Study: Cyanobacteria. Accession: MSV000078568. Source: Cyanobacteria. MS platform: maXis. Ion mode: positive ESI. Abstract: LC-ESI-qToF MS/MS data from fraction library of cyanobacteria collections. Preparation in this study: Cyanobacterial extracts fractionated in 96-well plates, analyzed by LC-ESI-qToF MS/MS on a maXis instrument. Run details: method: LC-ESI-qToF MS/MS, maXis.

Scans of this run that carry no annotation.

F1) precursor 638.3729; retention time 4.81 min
635.4044  999; 638.3694  914; 383.1667  776; 636.4015  743; 634.4069  611
225.0719  461; 210.1483  417; 241.0655  326; 365.1552  309; 283.1102  298
265.1036  229; 510.2693  202; 384.1713  190; 619.3608  181; 353.1736  177
182.1529  173; 100.1107  158; 226.0788  156; 492.2550  148; 250.1423  142
339.1937  136; 385.1785  136

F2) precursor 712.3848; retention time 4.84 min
423.2814  999; 424.2864  495; 323.2257  173; 425.2895  146; 430.1495  139
156.1423  125; 708.4339  117; 263.1635  102; 303.0505  88; 709.4462  77
618.3728  70; 377.2614  63; 356.2588  62; 196.1381  61; 210.1488  61
305.0385  61; 131.0796  55; 189.1330  55; 304.0451  55; 606.6026  55
187.0040  54; 425.2510  54

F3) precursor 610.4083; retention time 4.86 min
310.1654  999; 311.1685  202; 155.0711  180; 312.1789  153; 210.1490  136
156.1381  120; 183.0653  85; 282.1707  70; 301.2486  65; 257.1064  61
325.1696  57; 239.0946  49; 307.1571  47; 302.2508  40; 343.1794  35
437.2642  30; 100.1116  29; 157.1433  28; 283.1768  24; 275.1179  23
341.1580  22; 156.0735  21

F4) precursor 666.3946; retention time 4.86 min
666.3904  999; 338.1547  549; 620.3875  273; 621.3890  244; 664.4196  210
550.3868  201; 211.0546  195; 210.1487  147; 466.2516  111; 465.2544  108
250.1463  106; 182.1532  100; 622.3948  95; 339.1624  92; 378.2666  92
233.0624  85; 157.1413  80; 168.0983  80; 197.1094  80; 211.1527  79
291.1873  77; 381.1936  77

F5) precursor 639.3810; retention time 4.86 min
637.3671  999; 383.1681  393; 636.3918  310; 241.0697  291; 365.1555  246
210.1510  220; 185.0800  186; 384.1680  165; 639.3754  143; 340.1794  117
223.0560  103; 353.1760  102; 635.3913  92; 226.0784  76; 510.2687  75
636.4561  75; 225.0757  71; 328.1996  69; 352.1606  68; 224.1792  66
355.1837  66; 255.0965  65

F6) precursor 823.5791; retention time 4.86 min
423.2810  999; 424.2867  197; 323.2296  119; 425.2852  48; 179.0692  32
427.1017  27; 434.2845  26; 374.9256  25; 425.3239  25; 534.2938  24
632.3958  23; 423.2093  23; 156.1325  22

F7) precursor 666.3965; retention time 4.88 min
666.3934  999; 620.3898  598; 211.0568  429; 338.1577  419; 465.2596  280
664.4200  217; 621.3965  176; 622.4246  176; 250.1428  143; 156.1325  129
212.0568  129; 550.3799  119; 466.2624  106; 339.1662  96; 232.1329  95
532.3361  90; 520.2230  86; 368.1638  85; 383.2350  85; 390.6608  80
605.7946  80; 139.8817  75

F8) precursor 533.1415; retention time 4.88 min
533.1389  999; 404.1444  266; 362.1389  153; 363.1402  109; 248.0403  68
420.1383  61; 363.0111  53; 229.1564  51; 331.1975  49; 263.1347  48
234.0084  46; 316.1611  46; 405.1609  46; 365.3456  46; 295.2567  45
361.1427  44; 235.0478  43; 282.9561  43; 399.8684  43; 377.0427  42
406.1417  41; 184.0466  40

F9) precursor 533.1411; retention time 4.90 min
533.1385  999; 362.1376  287; 404.1491  172; 405.1535  56; 447.1372  49
248.0383  39; 406.1592  39; 291.0196  35; 363.0131  33; 363.1392  33
391.6923  32; 300.1090  31; 352.6641  29; 249.2372  27; 306.1244  27
331.1813  26; 242.1215  25; 184.0424  25; 122.9562  24; 277.0117  24
305.1362  24; 378.1136  24

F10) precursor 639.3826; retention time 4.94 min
637.3669  999; 383.1690  447; 340.1779  346; 365.1562  231; 210.1484  225
224.1666  206; 241.0680  135; 510.2665  128; 639.3813  126; 368.1625  114
384.1613  110; 354.1488  106; 619.3511  94; 636.3823  94; 245.1130  93
156.1363  92; 353.1689  90; 211.1541  89; 511.2706  89; 265.1003  86
607.0418  81; 326.1729  76

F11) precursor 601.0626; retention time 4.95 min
601.0593  999; 565.0822  816; 567.0822  263; 566.0864  254; 436.0921  249
309.2000  225; 310.2057  208; 438.0940  173; 394.0858  124; 310.1641  108
297.1528  96; 196.1362  95; 479.0856  90; 377.0233  84; 311.2107  81
236.1318  76; 296.1463  72; 439.0973  71; 396.0815  67; 311.1699  65
268.1535  64; 331.1826  62

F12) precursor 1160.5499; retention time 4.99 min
650.3958  999; 533.1385  376; 651.3947  363; 549.1054  216; 534.1395  150
651.2572  106; 652.4034  99; 653.4008  99; 648.3678  64; 490.2737  62
679.3317  62; 761.4689  61; 632.3812  58; 650.5292  58; 882.4008  56
310.2010  55; 234.0201  54; 535.1320  52; 953.6668  52; 350.1672  51
362.1374  50; 550.3760  48
